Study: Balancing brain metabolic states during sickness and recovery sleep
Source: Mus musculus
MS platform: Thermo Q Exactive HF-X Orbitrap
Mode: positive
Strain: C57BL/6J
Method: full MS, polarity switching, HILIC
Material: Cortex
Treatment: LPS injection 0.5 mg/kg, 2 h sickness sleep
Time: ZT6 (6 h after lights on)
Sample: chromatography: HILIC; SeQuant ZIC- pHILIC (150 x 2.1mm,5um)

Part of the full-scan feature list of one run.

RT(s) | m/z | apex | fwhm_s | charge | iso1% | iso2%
76 | 227.1273 | 2.8e5 | 8 | - | - | -
78 | 651.5327 | 9.9e5 | 12 | 1 | 54 | -
78 | 322.2731 | 7.5e5 | 6 | - | - | -
78 | 346.2731 | 7.5e5 | 7 | - | - | -
78 | 568.3593 | 5.3e5 | 8 | 1 | 32 | -
78 | 181.0256 | 3.4e5 | 9 | - | - | -
78 | 560.3330 | 3.3e5 | 7 | - | - | -
78 | 325.1757 | 3.1e5 | 4 | - | - | -
79 | 548.3333 | 1.9e6 | 8 | 1 | 26 | -
79 | 585.3727 | 1.6e6 | 9 | 1 | 30 | -
79 | 343.1980 | 1.1e6 | 13 | - | - | -
79 | 520.3019 | 1.1e6 | 8 | 1 | 22 | -
79 | 554.3057 | 9.0e5 | 8 | 1 | 21 | -
79 | 303.2310 | 8.0e5 | 6 | 1 | 31 | -
79 | 532.3383 | 6.2e5 | 9 | - | - | -
79 | 546.3177 | 5.8e5 | 9 | - | - | -
79 | 530.3226 | 4.3e5 | 8 | - | - | -
79 | 449.1476 | 4.2e5 | 8 | - | - | -
79 | 466.1743 | 3.9e5 | 6 | - | - | -
79 | 557.2860 | 2.9e5 | 6 | - | - | -
79 | 416.7567 | 2.8e5 | 7 | - | - | -
80 | 107.0484 | 2.0e6 | 3 | - | - | -
80 | 263.1999 | 7.7e5 | 7 | - | - | -
80 | 246.1516 | 6.2e5 | 6 | - | - | -
80 | 562.3485 | 5.5e5 | 6 | - | - | -
80 | 271.2259 | 4.7e5 | 10 | - | - | -
80 | 295.2259 | 3.7e5 | 6 | - | - | -
80 | 604.3583 | 3.1e5 | 9 | - | - | -
81 | 776.5572 | 5.2e6 | 7 | 1 | 60 | 16
81 | 750.5421 | 3.0e6 | 7 | 1 | 58 | -
81 | 275.1677 | 1.5e6 | 10 | - | - | -
81 | 297.2416 | 5.1e5 | 9 | - | - | -
81 | 796.5831 | 5.0e5 | 4 | - | - | -
81 | 779.5761 | 4.5e5 | 4 | - | - | -
82 | 712.4515 | 4.3e6 | 8 | 1 | 42 | -
82 | 774.5411 | 4.1e6 | 7 | 1 | 51 | -
82 | 663.4518 | 4.1e6 | 8 | 1 | 43 | -
82 | 790.5358 | 3.4e6 | 8 | 1 | 63 | -
82 | 740.5204 | 2.9e6 | 6 | 1 | 41 | -
82 | 752.5575 | 2.9e6 | 7 | 1 | 49 | -
